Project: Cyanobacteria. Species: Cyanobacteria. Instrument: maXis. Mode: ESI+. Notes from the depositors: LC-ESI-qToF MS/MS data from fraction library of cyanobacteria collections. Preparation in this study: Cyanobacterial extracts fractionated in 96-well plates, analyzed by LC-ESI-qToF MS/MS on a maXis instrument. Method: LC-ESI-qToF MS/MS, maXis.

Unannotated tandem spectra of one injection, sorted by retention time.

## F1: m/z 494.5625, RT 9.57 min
| m/z | rel. int. |
|---|---|
| 129.1127 | 3 |
| 133.0886 | 3 |
| 226.9515 | 4 |
| 237.1482 | 6 |
| 243.2844 | 3 |
| 257.0662 | 4 |
| 257.1907 | 3 |
| 288.9237 | 8 |
| 314.1571 | 3 |
| 320.3100 | 3 |
| 325.3192 | 3 |
| 356.9072 | 4 |
| 383.3352 | 3 |
| 432.0692 | 3 |
| 491.2876 | 3 |
| 491.4080 | 4 |
| 492.5466 | 4 |
| 494.5664 | 100 |

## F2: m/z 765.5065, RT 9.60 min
| m/z | rel. int. |
|---|---|
| 126.0915 | 10 |
| 223.0961 | 10 |
| 226.9522 | 39 |
| 274.1918 | 10 |
| 399.2372 | 14 |
| 430.9137 | 18 |
| 492.8735 | 10 |
| 498.9039 | 14 |
| 507.4036 | 13 |
| 560.8690 | 11 |
| 573.1953 | 11 |
| 601.1761 | 11 |
| 601.2493 | 11 |
| 761.5677 | 14 |
| 762.4827 | 12 |
| 763.4234 | 13 |
| 763.4957 | 39 |
| 765.5123 | 100 |

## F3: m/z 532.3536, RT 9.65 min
| m/z | rel. int. |
|---|---|
| 191.1855 | 9 |
| 226.9548 | 9 |
| 254.1392 | 11 |
| 291.1767 | 8 |
| 318.2193 | 8 |
| 320.1818 | 9 |
| 351.1976 | 10 |
| 395.2236 | 10 |
| 465.2054 | 10 |
| 481.2967 | 10 |
| 502.1548 | 8 |
| 513.1801 | 8 |
| 522.8726 | 9 |
| 523.8605 | 11 |
| 529.3771 | 13 |
| 529.4112 | 13 |
| 530.3676 | 11 |
| 532.3589 | 100 |

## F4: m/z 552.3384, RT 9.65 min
| m/z | rel. int. |
|---|---|
| 109.0500 | 4 |
| 222.0631 | 9 |
| 330.2394 | 16 |
| 331.2497 | 11 |
| 334.1915 | 6 |
| 346.2304 | 6 |
| 350.1831 | 7 |
| 363.2186 | 7 |
| 365.2084 | 100 |
| 366.2098 | 13 |
| 367.2057 | 25 |
| 368.2075 | 4 |
| 397.1998 | 9 |
| 398.2010 | 9 |
| 399.1921 | 6 |
| 400.1964 | 4 |
| 549.4236 | 5 |
| 550.6307 | 5 |

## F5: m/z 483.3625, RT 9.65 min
| m/z | rel. int. |
|---|---|
| 133.9785 | 6 |
| 162.0554 | 6 |
| 171.0614 | 6 |
| 239.2322 | 6 |
| 243.0299 | 8 |
| 250.0948 | 7 |
| 271.2375 | 5 |
| 289.2308 | 6 |
| 291.2751 | 6 |
| 343.1258 | 6 |
| 383.1092 | 6 |
| 385.2388 | 6 |
| 466.4344 | 6 |
| 467.4364 | 8 |
| 480.5500 | 23 |
| 481.2591 | 8 |
| 481.5497 | 26 |
| 483.3657 | 100 |

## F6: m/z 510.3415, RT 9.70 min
| m/z | rel. int. |
|---|---|
| 133.0979 | 4 |
| 210.1174 | 4 |
| 218.9207 | 4 |
| 237.0643 | 4 |
| 288.9315 | 4 |
| 294.2103 | 6 |
| 318.6812 | 4 |
| 426.7828 | 4 |
| 439.2426 | 3 |
| 444.1484 | 4 |
| 499.8550 | 12 |
| 500.3507 | 3 |
| 507.3216 | 4 |
| 507.8704 | 6 |
| 508.2982 | 5 |
| 508.3580 | 10 |
| 508.5793 | 49 |
| 510.3448 | 100 |

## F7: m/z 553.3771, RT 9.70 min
| m/z | rel. int. |
|---|---|
| 115.1107 | 7 |
| 147.0795 | 7 |
| 153.1305 | 7 |
| 169.1591 | 8 |
| 173.1553 | 6 |
| 225.1011 | 6 |
| 241.0765 | 6 |
| 256.2630 | 7 |
| 284.9052 | 8 |
| 340.3560 | 6 |
| 344.2402 | 6 |
| 365.2089 | 13 |
| 367.2167 | 12 |
| 532.4082 | 7 |
| 550.3421 | 11 |
| 550.6162 | 11 |
| 551.3467 | 8 |
| 553.3798 | 100 |

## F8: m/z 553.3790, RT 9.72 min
| m/z | rel. int. |
|---|---|
| 161.1269 | 9 |
| 214.1544 | 8 |
| 222.0597 | 14 |
| 224.0633 | 8 |
| 251.0710 | 9 |
| 252.2706 | 9 |
| 258.1966 | 8 |
| 261.2240 | 9 |
| 288.9192 | 9 |
| 365.2091 | 27 |
| 366.2058 | 8 |
| 367.2115 | 13 |
| 397.1972 | 9 |
| 550.1479 | 8 |
| 550.6176 | 9 |
| 551.3327 | 10 |
| 551.4119 | 8 |
| 553.3798 | 100 |

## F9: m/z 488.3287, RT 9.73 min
| m/z | rel. int. |
|---|---|
| 121.0612 | 7 |
| 195.1708 | 7 |
| 225.1515 | 7 |
| 233.1278 | 7 |
| 277.0162 | 7 |
| 320.1316 | 7 |
| 330.1823 | 7 |
| 351.1934 | 9 |
| 351.7045 | 7 |
| 434.8901 | 8 |
| 444.7936 | 7 |
| 477.3392 | 9 |
| 485.2651 | 7 |
| 485.3439 | 9 |
| 485.7814 | 7 |
| 486.3237 | 12 |
| 486.3593 | 7 |
| 488.3317 | 100 |

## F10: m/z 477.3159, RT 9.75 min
| m/z | rel. int. |
|---|---|
| 95.0835 | 5 |
| 153.0534 | 11 |
| 171.0458 | 5 |
| 213.2731 | 6 |
| 214.9679 | 6 |
| 255.2444 | 6 |
| 311.1450 | 5 |
| 343.1331 | 8 |
| 365.2001 | 7 |
| 409.3000 | 5 |
| 474.2849 | 6 |
| 474.3325 | 5 |
| 475.0895 | 7 |
| 475.2968 | 16 |
| 475.3123 | 5 |
| 475.3274 | 16 |
| 475.3784 | 5 |
| 477.3195 | 100 |

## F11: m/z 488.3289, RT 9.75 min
| m/z | rel. int. |
|---|---|
| 218.9218 | 8 |
| 238.1469 | 10 |
| 250.8884 | 8 |
| 259.1731 | 11 |
| 267.0880 | 8 |
| 385.2505 | 10 |
| 388.3188 | 9 |
| 414.2831 | 10 |
| 429.3640 | 9 |
| 440.8160 | 9 |
| 443.3541 | 9 |
| 444.2655 | 13 |
| 452.2875 | 9 |
| 485.3303 | 9 |
| 485.7951 | 11 |
| 486.3146 | 13 |
| 486.4948 | 9 |
| 488.3339 | 100 |

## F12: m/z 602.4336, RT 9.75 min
| m/z | rel. int. |
|---|---|
| 135.0864 | 9 |
| 153.0344 | 8 |
| 180.0598 | 8 |
| 182.0493 | 9 |
| 235.1316 | 10 |
| 236.1213 | 9 |
| 247.0765 | 11 |
| 308.2593 | 9 |
| 391.2694 | 9 |
| 446.8656 | 9 |
| 453.2996 | 9 |
| 458.1297 | 10 |
| 465.2146 | 13 |
| 466.8127 | 9 |
| 473.3189 | 9 |
| 504.3287 | 10 |
| 599.9180 | 10 |
| 602.4391 | 100 |

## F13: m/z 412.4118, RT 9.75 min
| m/z | rel. int. |
|---|---|
| 105.0680 | 5 |
| 109.1040 | 3 |
| 121.1013 | 3 |
| 137.1271 | 3 |
| 153.1637 | 3 |
| 171.1577 | 3 |
| 198.1871 | 4 |
| 209.2239 | 3 |
| 268.2646 | 4 |
| 284.2805 | 3 |
| 296.2852 | 4 |
| 314.1288 | 3 |
| 359.3676 | 4 |
| 377.3768 | 18 |
| 378.3797 | 5 |
| 394.4045 | 100 |
| 395.4060 | 14 |
| 410.4749 | 13 |

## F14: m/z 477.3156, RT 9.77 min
| m/z | rel. int. |
|---|---|
| 174.9508 | 2 |
| 194.9958 | 2 |
| 243.1477 | 2 |
| 270.9739 | 4 |
| 333.1725 | 2 |
| 358.1116 | 2 |
| 363.2628 | 2 |
| 365.1936 | 3 |
| 366.2082 | 2 |
| 371.9888 | 2 |
| 394.1520 | 2 |
| 399.0861 | 2 |
| 403.1073 | 2 |
| 412.3976 | 2 |
| 437.6587 | 2 |
| 475.3206 | 3 |
| 475.3992 | 3 |
| 477.3191 | 100 |

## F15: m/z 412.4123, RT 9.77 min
| m/z | rel. int. |
|---|---|
| 97.0652 | 9 |
| 114.0923 | 8 |
| 121.1007 | 15 |
| 163.1465 | 11 |
| 170.1575 | 7 |
| 187.0585 | 8 |
| 214.2498 | 8 |
| 261.2885 | 8 |
| 281.0752 | 9 |
| 296.2875 | 11 |
| 298.3168 | 9 |
| 301.2247 | 9 |
| 311.8684 | 7 |
| 377.3786 | 34 |
| 394.4021 | 100 |
| 395.4080 | 44 |
| 396.4004 | 10 |
| 410.4722 | 15 |

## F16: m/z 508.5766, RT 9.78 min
| m/z | rel. int. |
|---|---|
| 90.9765 | 6 |
| 147.0793 | 6 |
| 166.0929 | 7 |
| 188.1051 | 7 |
| 226.9523 | 10 |
| 271.7916 | 7 |
| 302.9056 | 8 |
| 306.8905 | 6 |
| 350.7165 | 9 |
| 373.2180 | 12 |
| 412.2401 | 8 |
| 460.1592 | 9 |
| 460.2659 | 6 |
| 462.1634 | 6 |
| 489.4598 | 7 |
| 493.4523 | 7 |
| 505.3421 | 6 |
| 508.5784 | 100 |

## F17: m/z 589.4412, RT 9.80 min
| m/z | rel. int. |
|---|---|
| 107.0435 | 2 |
| 151.0737 | 2 |
| 181.1026 | 2 |
| 191.1743 | 2 |
| 333.2044 | 5 |
| 473.3880 | 2 |
| 504.3342 | 2 |
| 545.4023 | 2 |
| 552.4799 | 4 |
| 554.3672 | 2 |
| 556.4280 | 2 |
| 573.5144 | 2 |
| 580.9729 | 2 |
| 586.4176 | 2 |
| 586.4539 | 3 |
| 587.3576 | 3 |
| 587.3995 | 3 |
| 589.4431 | 100 |

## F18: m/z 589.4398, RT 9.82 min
| m/z | rel. int. |
|---|---|
| 118.8361 | 2 |
| 147.0794 | 2 |
| 149.1337 | 2 |
| 171.1187 | 3 |
| 177.1626 | 3 |
| 205.1223 | 3 |
| 224.1734 | 3 |
| 226.9485 | 2 |
| 273.2275 | 2 |
| 290.1826 | 2 |
| 328.0743 | 2 |
| 333.1967 | 2 |
| 437.6755 | 3 |
| 456.8358 | 5 |
| 525.3697 | 3 |
| 586.6614 | 3 |
| 587.4075 | 4 |
| 589.4424 | 100 |

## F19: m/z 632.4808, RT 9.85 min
| m/z | rel. int. |
|---|---|
| 153.0736 | 6 |
| 158.9620 | 9 |
| 207.1765 | 6 |
| 226.9510 | 33 |
| 235.0887 | 7 |
| 273.1997 | 6 |
| 285.2373 | 10 |
| 362.9251 | 32 |
| 381.7896 | 6 |
| 430.9135 | 16 |
| 498.8977 | 7 |
| 575.3170 | 7 |
| 598.8897 | 7 |
| 600.8634 | 6 |
| 615.4660 | 8 |
| 629.4381 | 13 |
| 630.4641 | 14 |
| 632.4824 | 100 |

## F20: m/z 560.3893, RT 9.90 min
| m/z | rel. int. |
|---|---|
| 121.0678 | 11 |
| 123.0421 | 9 |
| 184.8875 | 9 |
| 259.1762 | 11 |
| 286.2803 | 9 |
| 288.9195 | 22 |
| 289.1832 | 11 |
| 305.1743 | 12 |
| 365.2078 | 13 |
| 369.1617 | 9 |
| 525.2686 | 10 |
| 540.4688 | 9 |
| 544.4681 | 17 |
| 557.3599 | 13 |
| 557.4146 | 13 |
| 558.3654 | 32 |
| 558.5015 | 14 |
| 560.3906 | 100 |

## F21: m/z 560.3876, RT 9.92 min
| m/z | rel. int. |
|---|---|
| 147.0864 | 4 |
| 179.0968 | 4 |
| 208.1255 | 8 |
| 272.7041 | 4 |
| 288.9218 | 6 |
| 375.2579 | 5 |
| 388.2516 | 5 |
| 448.2649 | 5 |
| 500.3585 | 5 |
| 501.3769 | 6 |
| 524.3522 | 5 |
| 524.8850 | 6 |
| 540.3201 | 5 |
| 557.3781 | 6 |
| 557.4597 | 5 |
| 558.3729 | 15 |
| 558.5015 | 7 |
| 560.3889 | 100 |

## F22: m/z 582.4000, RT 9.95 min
| m/z | rel. int. |
|---|---|
| 153.0760 | 9 |
| 270.2549 | 8 |
| 314.2695 | 7 |
| 320.8527 | 7 |
| 341.1781 | 8 |
| 355.1875 | 7 |
| 414.2664 | 9 |
| 447.8963 | 14 |
| 511.4183 | 7 |
| 544.3660 | 12 |
| 545.3600 | 8 |
| 548.3336 | 9 |
| 562.3807 | 23 |
| 566.5203 | 8 |
| 568.2172 | 7 |
| 568.4418 | 7 |
| 579.4238 | 10 |
| 582.4016 | 100 |

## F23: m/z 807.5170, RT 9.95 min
| m/z | rel. int. |
|---|---|
| 184.8873 | 10 |
| 226.9557 | 11 |
| 227.9880 | 9 |
| 267.9013 | 10 |
| 301.1416 | 20 |
| 362.9267 | 8 |
| 413.2624 | 100 |
| 414.2699 | 37 |
| 415.2692 | 11 |
| 467.3454 | 9 |
| 488.4304 | 11 |
| 489.4638 | 8 |
| 497.2942 | 10 |
| 498.3220 | 11 |
| 545.3553 | 8 |
| 549.2986 | 10 |
| 805.4608 | 10 |
| 807.5171 | 43 |

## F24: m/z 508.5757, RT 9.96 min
| m/z | rel. int. |
|---|---|
| 135.0331 | 9 |
| 226.9496 | 19 |
| 232.1170 | 11 |
| 243.0358 | 11 |
| 256.2529 | 12 |
| 259.2208 | 9 |
| 306.8935 | 12 |
| 312.9022 | 10 |
| 320.0888 | 12 |
| 371.1522 | 9 |
| 413.2681 | 23 |
| 430.8203 | 9 |
| 470.4221 | 10 |
| 471.4229 | 9 |
| 499.3664 | 15 |
| 505.3605 | 10 |
| 506.3304 | 13 |
| 508.5776 | 100 |

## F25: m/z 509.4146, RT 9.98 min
| m/z | rel. int. |
|---|---|
| 158.9671 | 6 |
| 177.1131 | 7 |
| 181.0677 | 6 |
| 235.1619 | 6 |
| 237.1956 | 7 |
| 282.3175 | 6 |
| 308.9547 | 7 |
| 339.1632 | 6 |
| 340.3517 | 6 |
| 347.8414 | 7 |
| 372.1766 | 6 |
| 413.2672 | 14 |
| 461.0900 | 6 |
| 465.2571 | 7 |
| 500.3454 | 6 |
| 505.8220 | 6 |
| 507.3372 | 10 |
| 509.4178 | 100 |

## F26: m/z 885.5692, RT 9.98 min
| m/z | rel. int. |
|---|---|
| 226.9509 | 5 |
| 275.2041 | 3 |
| 410.4663 | 4 |
| 413.2641 | 39 |
| 414.2660 | 9 |
| 415.2675 | 4 |
| 432.8674 | 3 |
| 494.5644 | 37 |
| 495.2085 | 3 |
| 495.2994 | 100 |
| 495.5689 | 21 |
| 496.3008 | 39 |
| 496.5721 | 4 |
| 497.3076 | 7 |
| 498.3058 | 6 |
| 881.5161 | 3 |
| 883.7176 | 4 |
| 885.5717 | 12 |

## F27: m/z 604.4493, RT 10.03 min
| m/z | rel. int. |
|---|---|
| 193.1538 | 10 |
| 235.1377 | 10 |
| 235.1743 | 9 |
| 236.1366 | 9 |
| 294.2398 | 9 |
| 324.3758 | 10 |
| 344.3396 | 9 |
| 346.2773 | 14 |
| 354.2360 | 9 |
| 392.2423 | 11 |
| 404.9034 | 10 |
| 421.3200 | 9 |
| 422.3336 | 13 |
| 589.3684 | 9 |
| 601.4075 | 19 |
| 601.4667 | 17 |
| 602.4857 | 22 |
| 604.4547 | 100 |

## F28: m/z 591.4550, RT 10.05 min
| m/z | rel. int. |
|---|---|
| 123.1170 | 10 |
| 135.0886 | 10 |
| 149.1329 | 10 |
| 184.8890 | 14 |
| 304.2657 | 10 |
| 335.2169 | 20 |
| 371.1600 | 11 |
| 371.4130 | 10 |
| 388.8444 | 9 |
| 430.8988 | 9 |
| 478.7108 | 11 |
| 522.4535 | 11 |
| 567.8664 | 10 |
| 575.4872 | 10 |
| 588.4506 | 11 |
| 589.3928 | 18 |
| 589.4426 | 30 |
| 591.4554 | 100 |

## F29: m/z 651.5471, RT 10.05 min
| m/z | rel. int. |
|---|---|
| 135.0817 | 11 |
| 158.9668 | 13 |
| 184.9009 | 11 |
| 223.0988 | 10 |
| 229.2036 | 12 |
| 256.2593 | 13 |
| 282.2439 | 10 |
| 289.1831 | 11 |
| 300.1617 | 11 |
| 382.2601 | 11 |
| 430.9165 | 14 |
| 503.3143 | 10 |
| 581.5073 | 10 |
| 582.4174 | 10 |
| 597.5947 | 12 |
| 637.5225 | 12 |
| 649.4633 | 14 |
| 651.5509 | 100 |

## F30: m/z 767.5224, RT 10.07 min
| m/z | rel. int. |
|---|---|
| 137.0639 | 10 |
| 143.0715 | 11 |
| 226.9513 | 19 |
| 240.2484 | 9 |
| 287.2097 | 11 |
| 350.1979 | 9 |
| 362.9257 | 11 |
| 399.2164 | 8 |
| 430.7825 | 9 |
| 430.9141 | 19 |
| 450.3056 | 17 |
| 469.2785 | 16 |
| 497.3109 | 17 |
| 566.8914 | 14 |
| 582.9111 | 9 |
| 763.4651 | 11 |
| 765.5107 | 52 |
| 767.5220 | 100 |

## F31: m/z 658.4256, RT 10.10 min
| m/z | rel. int. |
|---|---|
| 219.1353 | 6 |
| 246.1477 | 11 |
| 253.8788 | 5 |
| 274.1435 | 10 |
| 283.2610 | 6 |
| 310.1625 | 7 |
| 347.1884 | 5 |
| 374.1469 | 5 |
| 426.2690 | 8 |
| 434.1873 | 7 |
| 450.1649 | 6 |
| 486.2817 | 12 |
| 487.2912 | 7 |
| 598.4020 | 8 |
| 599.4141 | 7 |
| 655.3599 | 6 |
| 655.4877 | 6 |
| 658.4258 | 100 |

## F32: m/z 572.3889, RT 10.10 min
| m/z | rel. int. |
|---|---|
| 90.9799 | 10 |
| 202.1251 | 23 |
| 243.1288 | 11 |
| 248.1345 | 11 |
| 291.2034 | 9 |
| 317.1732 | 10 |
| 371.1751 | 9 |
| 400.2456 | 13 |
| 401.2469 | 10 |
| 460.2619 | 11 |
| 512.3622 | 11 |
| 538.3005 | 10 |
| 569.3082 | 11 |
| 569.4564 | 10 |
| 570.3474 | 10 |
| 570.4457 | 12 |
| 570.4773 | 16 |
| 572.3943 | 100 |

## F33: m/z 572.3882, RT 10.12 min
| m/z | rel. int. |
|---|---|
| 134.0936 | 5 |
| 173.1531 | 6 |
| 202.1219 | 14 |
| 220.1335 | 5 |
| 248.1282 | 12 |
| 249.1258 | 7 |
| 266.1376 | 6 |
| 288.1202 | 10 |
| 349.1566 | 6 |
| 400.2450 | 10 |
| 401.2498 | 11 |
| 460.2645 | 9 |
| 461.2675 | 8 |
| 512.3739 | 12 |
| 513.3765 | 6 |
| 569.4411 | 6 |
| 570.4404 | 6 |
| 572.3907 | 100 |

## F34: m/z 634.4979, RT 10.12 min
| m/z | rel. int. |
|---|---|
| 173.0791 | 3 |
| 208.1659 | 3 |
| 218.1509 | 3 |
| 226.9505 | 13 |
| 227.9641 | 3 |
| 348.2489 | 5 |
| 349.2310 | 3 |
| 362.9247 | 13 |
| 430.9128 | 11 |
| 498.8943 | 4 |
| 569.1002 | 3 |
| 602.4758 | 10 |
| 603.5201 | 5 |
| 604.4852 | 10 |
| 605.5026 | 3 |
| 631.4459 | 6 |
| 632.4822 | 10 |
| 634.5008 | 100 |

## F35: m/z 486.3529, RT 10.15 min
| m/z | rel. int. |
|---|---|
| 185.0851 | 3 |
| 210.1171 | 5 |
| 219.0337 | 4 |
| 238.2574 | 4 |
| 241.1442 | 4 |
| 255.2570 | 5 |
| 262.0932 | 3 |
| 325.7032 | 5 |
| 342.1900 | 4 |
| 374.2283 | 8 |
| 469.4260 | 4 |
| 470.4484 | 4 |
| 483.8058 | 4 |
| 486.3541 | 100 |

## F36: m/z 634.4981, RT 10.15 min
| m/z | rel. int. |
|---|---|
| 128.0588 | 11 |
| 145.0231 | 10 |
| 158.9610 | 20 |
| 160.1182 | 9 |
| 226.9506 | 26 |
| 362.9244 | 19 |
| 428.2718 | 9 |
| 430.9114 | 26 |
| 432.9339 | 8 |
| 433.2652 | 10 |
| 482.5372 | 9 |
| 489.3234 | 9 |
| 498.9030 | 12 |
| 577.4146 | 9 |
| 602.4742 | 28 |
| 603.4764 | 20 |
| 630.4580 | 8 |
| 634.5003 | 100 |

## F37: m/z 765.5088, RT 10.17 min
| m/z | rel. int. |
|---|---|
| 123.0951 | 3 |
| 226.9524 | 8 |
| 242.9245 | 3 |
| 291.1886 | 4 |
| 336.2344 | 4 |
| 430.9147 | 6 |
| 494.5563 | 4 |
| 497.3089 | 11 |
| 498.3125 | 3 |
| 498.9001 | 3 |
| 509.2693 | 7 |
| 522.5929 | 6 |
| 523.5949 | 5 |
| 566.8933 | 5 |
| 634.8755 | 4 |
| 718.4385 | 3 |
| 763.5038 | 4 |
| 765.5128 | 100 |

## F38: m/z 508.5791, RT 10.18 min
| m/z | rel. int. |
|---|---|
| 155.1018 | 13 |
| 209.1117 | 7 |
| 226.9560 | 8 |
| 257.3119 | 10 |
| 270.2781 | 8 |
| 305.1577 | 10 |
| 306.8965 | 8 |
| 325.7751 | 9 |
| 393.3032 | 8 |
| 406.2982 | 8 |
| 433.3261 | 8 |
| 461.1720 | 8 |
| 462.7371 | 8 |
| 495.3242 | 7 |
| 506.2120 | 8 |
| 506.3911 | 10 |
| 506.5563 | 9 |
| 508.5813 | 100 |

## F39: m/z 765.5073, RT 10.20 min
| m/z | rel. int. |
|---|---|
| 226.9524 | 3 |
| 291.1898 | 5 |
| 313.1761 | 2 |
| 313.2690 | 2 |
| 362.9230 | 2 |
| 430.9108 | 2 |
| 497.3124 | 7 |
| 498.8956 | 3 |
| 509.2691 | 10 |
| 510.2787 | 4 |
| 522.5978 | 2 |
| 539.3359 | 2 |
| 565.4556 | 2 |
| 587.4567 | 2 |
| 744.8446 | 2 |
| 762.5781 | 2 |
| 763.5045 | 2 |
| 765.5118 | 100 |

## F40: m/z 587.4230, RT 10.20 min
| m/z | rel. int. |
|---|---|
| 133.1000 | 9 |
| 163.1490 | 10 |
| 234.1408 | 9 |
| 301.2109 | 8 |
| 385.1762 | 7 |
| 435.3263 | 8 |
| 454.8345 | 8 |
| 482.3186 | 8 |
| 518.8848 | 8 |
| 520.4284 | 9 |
| 521.4229 | 8 |
| 553.3830 | 8 |
| 558.9489 | 10 |
| 581.0688 | 7 |
| 584.3930 | 8 |
| 584.5814 | 8 |
| 584.8712 | 8 |
| 587.4302 | 100 |

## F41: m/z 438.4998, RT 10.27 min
| m/z | rel. int. |
|---|---|
| 156.9964 | 3 |
| 190.9080 | 3 |
| 232.9766 | 3 |
| 240.1291 | 3 |
| 254.8699 | 3 |
| 301.1802 | 4 |
| 306.2090 | 3 |
| 315.1552 | 3 |
| 340.2682 | 3 |
| 369.1434 | 3 |
| 371.1608 | 15 |
| 376.0228 | 4 |
| 376.8761 | 4 |
| 396.7885 | 3 |
| 406.7242 | 3 |
| 436.3992 | 3 |
| 436.4950 | 3 |
| 438.5033 | 100 |

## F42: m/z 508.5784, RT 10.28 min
| m/z | rel. int. |
|---|---|
| 90.9802 | 9 |
| 181.1218 | 8 |
| 195.0657 | 9 |
| 202.8886 | 8 |
| 209.9244 | 9 |
| 222.0455 | 8 |
| 225.2537 | 8 |
| 256.3048 | 9 |
| 263.1258 | 9 |
| 290.3051 | 9 |
| 295.1979 | 8 |
| 306.8918 | 9 |
| 336.8374 | 8 |
| 371.1534 | 8 |
| 377.9857 | 8 |
| 432.7858 | 9 |
| 439.1743 | 9 |
| 508.5796 | 100 |

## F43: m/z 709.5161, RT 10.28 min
| m/z | rel. int. |
|---|---|
| 102.0630 | 10 |
| 171.0253 | 11 |
| 237.1483 | 9 |
| 249.1426 | 16 |
| 250.1592 | 9 |
| 335.1558 | 9 |
| 336.9397 | 9 |
| 409.2484 | 9 |
| 417.3029 | 10 |
| 507.3659 | 58 |
| 508.3707 | 19 |
| 509.3654 | 13 |
| 522.4046 | 11 |
| 567.4603 | 11 |
| 573.4154 | 19 |
| 650.9699 | 10 |
| 705.7800 | 12 |
| 709.5208 | 100 |

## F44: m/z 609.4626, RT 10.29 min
| m/z | rel. int. |
|---|---|
| 116.1358 | 82 |
| 149.0945 | 100 |
| 163.1087 | 70 |
| 210.1234 | 79 |
| 214.1550 | 79 |
| 257.1018 | 90 |
| 270.9792 | 87 |
| 272.1972 | 82 |
| 369.2619 | 77 |
| 447.7966 | 92 |
| 447.8977 | 80 |
| 455.3916 | 70 |
| 456.8494 | 79 |
| 556.4407 | 72 |
| 563.3672 | 77 |
| 577.8655 | 72 |
| 606.8849 | 84 |
| 607.3479 | 84 |

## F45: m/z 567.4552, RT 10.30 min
| m/z | rel. int. |
|---|---|
| 135.0842 | 3 |
| 158.9646 | 7 |
| 176.9810 | 3 |
| 226.9504 | 19 |
| 248.1320 | 2 |
| 256.0879 | 2 |
| 267.0460 | 3 |
| 291.2313 | 3 |
| 294.9379 | 10 |
| 362.9279 | 14 |
| 363.9296 | 3 |
| 430.9145 | 8 |
| 430.9836 | 3 |
| 431.9221 | 3 |
| 441.3220 | 4 |
| 533.3270 | 3 |
| 565.4427 | 5 |
| 567.4575 | 100 |

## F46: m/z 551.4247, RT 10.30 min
| m/z | rel. int. |
|---|---|
| 92.9784 | 9 |
| 201.9428 | 11 |
| 213.0555 | 8 |
| 244.9200 | 8 |
| 249.1769 | 9 |
| 252.2680 | 12 |
| 253.2583 | 9 |
| 265.1178 | 10 |
| 266.2791 | 8 |
| 267.1403 | 10 |
| 271.1985 | 8 |
| 278.2270 | 11 |
| 306.2748 | 10 |
| 432.3012 | 10 |
| 509.3470 | 8 |
| 519.3389 | 12 |
| 534.5206 | 9 |
| 551.4292 | 100 |

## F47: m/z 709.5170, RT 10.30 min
| m/z | rel. int. |
|---|---|
| 135.0010 | 11 |
| 166.9791 | 12 |
| 249.1469 | 18 |
| 311.1875 | 10 |
| 494.5693 | 16 |
| 507.3605 | 49 |
| 508.3710 | 21 |
| 521.3635 | 11 |
| 582.7065 | 12 |
| 646.5026 | 14 |
| 655.3839 | 10 |
| 691.5175 | 11 |
| 694.4219 | 11 |
| 706.4761 | 13 |
| 706.5467 | 17 |
| 707.4673 | 16 |
| 707.5270 | 22 |
| 709.5188 | 100 |

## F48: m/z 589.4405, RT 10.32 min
| m/z | rel. int. |
|---|---|
| 175.1351 | 1 |
| 193.1135 | 2 |
| 215.0888 | 2 |
| 226.9552 | 2 |
| 252.8748 | 2 |
| 310.2188 | 1 |
| 329.2279 | 2 |
| 333.2051 | 2 |
| 337.1616 | 2 |
| 522.4409 | 3 |
| 525.2466 | 2 |
| 574.4894 | 4 |
| 576.4966 | 2 |
| 578.4648 | 2 |
| 585.4178 | 1 |
| 587.4219 | 9 |
| 587.5600 | 2 |
| 589.4412 | 100 |

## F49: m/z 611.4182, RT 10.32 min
| m/z | rel. int. |
|---|---|
| 123.0950 | 2 |
| 158.9669 | 2 |
| 159.0798 | 2 |
| 214.1516 | 3 |
| 255.2093 | 3 |
| 301.2093 | 2 |
| 442.8905 | 3 |
| 505.3389 | 2 |
| 521.1718 | 2 |
| 521.5898 | 2 |
| 576.8792 | 4 |
| 590.3975 | 3 |
| 608.3971 | 3 |
| 608.7379 | 3 |
| 609.3459 | 3 |
| 609.4054 | 4 |
| 609.4528 | 6 |
| 611.4224 | 100 |

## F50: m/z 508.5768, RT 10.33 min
| m/z | rel. int. |
|---|---|
| 123.1149 | 7 |
| 191.0148 | 8 |
| 197.1302 | 8 |
| 200.9539 | 7 |
| 218.1627 | 7 |
| 226.9547 | 11 |
| 297.1115 | 6 |
| 303.2727 | 7 |
| 371.1602 | 13 |
| 435.2265 | 6 |
| 439.1607 | 6 |
| 441.2963 | 10 |
| 460.3982 | 6 |
| 498.4378 | 6 |
| 502.8994 | 7 |
| 505.3971 | 6 |
| 506.4579 | 7 |
| 508.5819 | 100 |

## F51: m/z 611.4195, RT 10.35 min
| m/z | rel. int. |
|---|---|
| 200.9543 | 4 |
| 233.1793 | 4 |
| 245.2309 | 3 |
| 252.8742 | 3 |
| 254.2530 | 3 |
| 291.2509 | 3 |
| 355.2586 | 4 |
| 357.1929 | 4 |
| 372.1610 | 3 |
| 406.9395 | 3 |
| 448.4059 | 3 |
| 456.8393 | 3 |
| 492.5541 | 3 |
| 600.9507 | 3 |
| 608.7323 | 3 |
| 609.0760 | 4 |
| 609.4310 | 12 |
| 611.4223 | 100 |

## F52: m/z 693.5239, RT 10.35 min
| m/z | rel. int. |
|---|---|
| 98.1090 | 11 |
| 216.9268 | 11 |
| 227.9489 | 10 |
| 263.1152 | 11 |
| 329.2571 | 10 |
| 341.2037 | 11 |
| 360.2156 | 10 |
| 396.2244 | 12 |
| 406.2534 | 10 |
| 408.3136 | 11 |
| 420.3151 | 11 |
| 633.4962 | 19 |
| 639.5084 | 11 |
| 690.4916 | 14 |
| 690.7857 | 29 |
| 691.4632 | 14 |
| 691.7883 | 12 |
| 693.5189 | 100 |

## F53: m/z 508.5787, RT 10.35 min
| m/z | rel. int. |
|---|---|
| 191.1879 | 6 |
| 226.9519 | 6 |
| 228.1442 | 6 |
| 250.2517 | 7 |
| 256.2655 | 6 |
| 271.3190 | 6 |
| 301.1725 | 8 |
| 371.1540 | 7 |
| 409.8108 | 9 |
| 419.7808 | 8 |
| 419.8664 | 8 |
| 437.2378 | 7 |
| 441.3065 | 12 |
| 444.8606 | 8 |
| 505.3563 | 8 |
| 506.5582 | 12 |
| 506.9547 | 7 |
| 508.5819 | 100 |

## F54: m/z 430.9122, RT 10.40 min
| m/z | rel. int. |
|---|---|
| 125.1031 | 6 |
| 126.0621 | 5 |
| 158.9641 | 11 |
| 226.9511 | 100 |
| 227.9522 | 6 |
| 241.0972 | 6 |
| 294.2842 | 6 |
| 294.9340 | 10 |
| 311.2851 | 5 |
| 329.2313 | 5 |
| 362.9216 | 7 |
| 378.7463 | 6 |
| 391.2892 | 6 |
| 397.2385 | 5 |
| 428.2582 | 7 |
| 428.2994 | 7 |
| 429.3187 | 15 |
| 429.3781 | 8 |

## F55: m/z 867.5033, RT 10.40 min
| m/z | rel. int. |
|---|---|
| 90.9798 | 8 |
| 135.0120 | 10 |
| 195.0758 | 7 |
| 226.9523 | 13 |
| 280.0877 | 7 |
| 295.1519 | 7 |
| 307.2599 | 9 |
| 309.1783 | 9 |
| 385.1750 | 7 |
| 397.1738 | 10 |
| 420.3062 | 8 |
| 595.3411 | 12 |
| 597.3550 | 7 |
| 683.3653 | 11 |
| 725.7353 | 7 |
| 765.4257 | 10 |
| 863.6057 | 8 |
| 867.5027 | 100 |

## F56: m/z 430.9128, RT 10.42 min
| m/z | rel. int. |
|---|---|
| 92.1300 | 4 |
| 158.9633 | 18 |
| 226.9512 | 100 |
| 227.9548 | 5 |
| 228.9549 | 6 |
| 251.1339 | 5 |
| 294.9382 | 6 |
| 311.3024 | 4 |
| 312.2968 | 4 |
| 320.8633 | 8 |
| 337.0516 | 4 |
| 361.2019 | 4 |
| 362.2124 | 4 |
| 362.9278 | 4 |
| 428.2943 | 6 |
| 429.2351 | 5 |
| 429.3132 | 10 |
| 429.3666 | 5 |

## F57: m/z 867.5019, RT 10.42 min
| m/z | rel. int. |
|---|---|
| 158.9641 | 4 |
| 226.9515 | 16 |
| 243.9361 | 4 |
| 251.1654 | 5 |
| 296.8642 | 5 |
| 311.2884 | 5 |
| 432.9042 | 5 |
| 479.2713 | 8 |
| 493.2680 | 7 |
| 532.2415 | 5 |
| 553.4243 | 5 |
| 566.8804 | 7 |
| 595.3474 | 5 |
| 666.4476 | 5 |
| 693.5182 | 5 |
| 792.3722 | 4 |
| 864.5545 | 8 |
| 867.5027 | 100 |

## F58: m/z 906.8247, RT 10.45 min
| m/z | rel. int. |
|---|---|
| 153.1278 | 11 |
| 175.1430 | 11 |
| 217.9276 | 13 |
| 226.9517 | 100 |
| 226.9887 | 11 |
| 228.9587 | 13 |
| 247.1107 | 13 |
| 271.1062 | 11 |
| 432.8302 | 10 |
| 452.2407 | 11 |
| 469.1973 | 11 |
| 470.8065 | 10 |
| 494.5666 | 30 |
| 634.8761 | 17 |
| 702.8519 | 14 |
| 770.8530 | 12 |
| 903.4728 | 17 |
| 903.5482 | 11 |

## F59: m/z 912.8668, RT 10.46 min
| m/z | rel. int. |
|---|---|
| 146.1203 | 6 |
| 226.9501 | 11 |
| 228.9537 | 10 |
| 291.1595 | 6 |
| 310.8290 | 6 |
| 361.2644 | 6 |
| 362.9266 | 8 |
| 363.2551 | 6 |
| 451.3651 | 6 |
| 491.4075 | 10 |
| 494.5641 | 100 |
| 495.5717 | 41 |
| 496.5771 | 14 |
| 522.5941 | 7 |
| 591.4908 | 6 |
| 704.8849 | 6 |
| 782.7955 | 8 |
| 909.6511 | 10 |

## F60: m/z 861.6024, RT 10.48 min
| m/z | rel. int. |
|---|---|
| 216.9243 | 4 |
| 226.9529 | 4 |
| 315.1580 | 6 |
| 320.8645 | 4 |
| 353.2780 | 4 |
| 416.8268 | 5 |
| 438.4957 | 5 |
| 439.5092 | 5 |
| 441.2983 | 100 |
| 442.2981 | 27 |
| 443.3044 | 7 |
| 522.6052 | 6 |
| 592.8207 | 5 |
| 793.5308 | 4 |
| 804.5255 | 6 |
| 859.5472 | 5 |
| 859.6024 | 10 |
| 861.6041 | 37 |

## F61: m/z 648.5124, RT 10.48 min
| m/z | rel. int. |
|---|---|
| 226.9570 | 21 |
| 235.1238 | 10 |
| 252.8719 | 9 |
| 311.2961 | 9 |
| 414.2793 | 11 |
| 429.8921 | 12 |
| 430.2429 | 10 |
| 447.9012 | 9 |
| 583.4799 | 10 |
| 611.9312 | 12 |
| 616.5024 | 14 |
| 617.4944 | 20 |
| 618.4904 | 15 |
| 633.5502 | 10 |
| 645.2999 | 9 |
| 645.4759 | 18 |
| 646.4919 | 17 |
| 648.5145 | 100 |

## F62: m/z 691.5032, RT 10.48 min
| m/z | rel. int. |
|---|---|
| 216.9243 | 5 |
| 240.8972 | 5 |
| 277.1380 | 5 |
| 278.2036 | 6 |
| 338.0505 | 6 |
| 366.2314 | 5 |
| 403.2315 | 6 |
| 424.2663 | 5 |
| 441.2961 | 6 |
| 468.7497 | 7 |
| 477.3323 | 5 |
| 606.4330 | 6 |
| 619.5137 | 5 |
| 631.4891 | 20 |
| 632.4930 | 6 |
| 689.4091 | 5 |
| 689.5018 | 10 |
| 691.5101 | 100 |

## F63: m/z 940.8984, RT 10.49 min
| m/z | rel. int. |
|---|---|
| 132.9922 | 5 |
| 191.1800 | 5 |
| 226.9514 | 12 |
| 269.1213 | 5 |
| 364.9415 | 5 |
| 403.0677 | 5 |
| 441.2909 | 5 |
| 488.8264 | 5 |
| 494.5717 | 11 |
| 498.9227 | 5 |
| 522.5976 | 100 |
| 523.5996 | 30 |
| 524.6024 | 18 |
| 614.4571 | 6 |
| 681.4254 | 6 |
| 686.4162 | 5 |
| 893.5718 | 6 |
| 937.6505 | 7 |

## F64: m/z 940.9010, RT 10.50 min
| m/z | rel. int. |
|---|---|
| 158.9660 | 5 |
| 195.1131 | 5 |
| 226.9509 | 15 |
| 235.0956 | 6 |
| 441.2964 | 10 |
| 445.6771 | 6 |
| 503.3340 | 5 |
| 518.1115 | 6 |
| 519.3579 | 6 |
| 522.5965 | 100 |
| 523.5975 | 56 |
| 524.6029 | 15 |
| 526.3106 | 6 |
| 605.4890 | 7 |
| 611.4039 | 6 |
| 634.8652 | 6 |
| 674.5717 | 5 |
| 903.7451 | 7 |

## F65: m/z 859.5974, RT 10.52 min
| m/z | rel. int. |
|---|---|
| 148.9534 | 2 |
| 200.9570 | 3 |
| 226.9472 | 4 |
| 242.9215 | 2 |
| 270.8806 | 2 |
| 315.1607 | 4 |
| 362.9355 | 2 |
| 438.5044 | 15 |
| 439.5092 | 4 |
| 441.2975 | 100 |
| 441.3549 | 3 |
| 442.2999 | 36 |
| 443.3027 | 5 |
| 522.5923 | 4 |
| 583.8886 | 2 |
| 660.8076 | 3 |
| 792.5142 | 3 |
| 859.5926 | 8 |

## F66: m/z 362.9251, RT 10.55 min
| m/z | rel. int. |
|---|---|
| 69.0680 | 7 |
| 158.9369 | 6 |
| 158.9638 | 43 |
| 159.1854 | 9 |
| 184.8849 | 7 |
| 190.0755 | 7 |
| 206.9905 | 6 |
| 217.1148 | 6 |
| 226.9517 | 100 |
| 227.9572 | 13 |
| 255.8361 | 6 |
| 319.2212 | 11 |
| 323.0297 | 6 |
| 329.1819 | 6 |
| 361.0995 | 6 |
| 361.1501 | 13 |
| 361.1955 | 7 |
| 361.2339 | 15 |

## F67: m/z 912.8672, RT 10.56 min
| m/z | rel. int. |
|---|---|
| 183.1007 | 7 |
| 220.1733 | 9 |
| 226.9558 | 26 |
| 250.1803 | 11 |
| 302.1823 | 7 |
| 362.9279 | 7 |
| 437.1595 | 7 |
| 490.3851 | 7 |
| 492.7632 | 7 |
| 494.3592 | 11 |
| 494.5670 | 100 |
| 494.8549 | 7 |
| 495.3483 | 7 |
| 495.5691 | 39 |
| 522.5894 | 15 |
| 618.7213 | 7 |
| 910.5995 | 9 |
| 910.6733 | 9 |

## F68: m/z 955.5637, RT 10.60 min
| m/z | rel. int. |
|---|---|
| 152.0758 | 9 |
| 156.1370 | 8 |
| 228.1416 | 10 |
| 270.9786 | 9 |
| 289.1495 | 9 |
| 298.9255 | 9 |
| 315.1878 | 10 |
| 362.9217 | 12 |
| 438.5069 | 8 |
| 451.2428 | 9 |
| 523.5946 | 14 |
| 727.5561 | 9 |
| 778.4759 | 9 |
| 912.4799 | 9 |
| 951.6800 | 13 |
| 952.6907 | 16 |
| 953.6907 | 15 |
| 955.5652 | 100 |

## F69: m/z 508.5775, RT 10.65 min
| m/z | rel. int. |
|---|---|
| 226.9604 | 9 |
| 229.8702 | 8 |
| 236.2376 | 8 |
| 251.2543 | 9 |
| 256.2947 | 12 |
| 292.0093 | 9 |
| 306.9106 | 10 |
| 312.8499 | 9 |
| 406.7958 | 10 |
| 441.3015 | 13 |
| 488.4393 | 11 |
| 493.4279 | 9 |
| 505.3323 | 12 |
| 505.3698 | 8 |
| 506.3224 | 10 |
| 506.3535 | 23 |
| 506.5720 | 8 |
| 508.5817 | 100 |

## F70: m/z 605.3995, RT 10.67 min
| m/z | rel. int. |
|---|---|
| 180.0706 | 6 |
| 207.0593 | 6 |
| 211.1281 | 6 |
| 225.0783 | 16 |
| 226.9470 | 9 |
| 332.1964 | 6 |
| 349.2129 | 6 |
| 381.1564 | 13 |
| 400.8216 | 7 |
| 493.2778 | 10 |
| 494.2831 | 10 |
| 501.1165 | 6 |
| 535.4542 | 7 |
| 569.3621 | 7 |
| 595.3697 | 6 |
| 603.4097 | 26 |
| 603.4557 | 44 |
| 605.4049 | 100 |

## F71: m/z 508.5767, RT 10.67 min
| m/z | rel. int. |
|---|---|
| 179.1771 | 6 |
| 226.9516 | 11 |
| 250.2460 | 8 |
| 251.2512 | 6 |
| 270.3169 | 6 |
| 295.1326 | 8 |
| 316.1638 | 6 |
| 343.9854 | 7 |
| 363.1532 | 6 |
| 372.1772 | 8 |
| 389.2294 | 8 |
| 438.1797 | 6 |
| 441.2893 | 13 |
| 467.5657 | 7 |
| 505.4335 | 7 |
| 506.4531 | 7 |
| 506.5646 | 8 |
| 508.5798 | 100 |

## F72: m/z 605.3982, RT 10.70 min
| m/z | rel. int. |
|---|---|
| 151.0727 | 5 |
| 158.9645 | 4 |
| 207.0677 | 5 |
| 225.0724 | 5 |
| 321.1224 | 6 |
| 377.1911 | 5 |
| 381.1562 | 7 |
| 442.8990 | 5 |
| 490.7727 | 4 |
| 493.2763 | 8 |
| 494.2739 | 6 |
| 534.4330 | 5 |
| 546.3834 | 6 |
| 572.8188 | 4 |
| 576.4252 | 4 |
| 603.4069 | 5 |
| 603.4597 | 26 |
| 605.4016 | 100 |

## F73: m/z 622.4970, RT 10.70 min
| m/z | rel. int. |
|---|---|
| 158.9594 | 7 |
| 226.9498 | 6 |
| 253.2738 | 5 |
| 274.8743 | 5 |
| 311.2846 | 5 |
| 340.2528 | 5 |
| 348.8593 | 5 |
| 354.0411 | 6 |
| 424.3602 | 6 |
| 488.7689 | 5 |
| 538.6013 | 5 |
| 577.4672 | 5 |
| 586.4973 | 6 |
| 613.0269 | 5 |
| 618.4785 | 7 |
| 619.4601 | 11 |
| 620.4545 | 5 |
| 622.4996 | 100 |

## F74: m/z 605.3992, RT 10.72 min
| m/z | rel. int. |
|---|---|
| 151.0725 | 4 |
| 161.0635 | 5 |
| 179.0695 | 4 |
| 189.0550 | 4 |
| 207.0644 | 5 |
| 222.1574 | 3 |
| 225.0748 | 13 |
| 321.1326 | 5 |
| 433.2548 | 9 |
| 434.2621 | 4 |
| 493.2747 | 9 |
| 494.2755 | 4 |
| 537.4512 | 4 |
| 545.3804 | 4 |
| 546.3922 | 3 |
| 602.4434 | 3 |
| 603.4564 | 27 |
| 605.3995 | 100 |
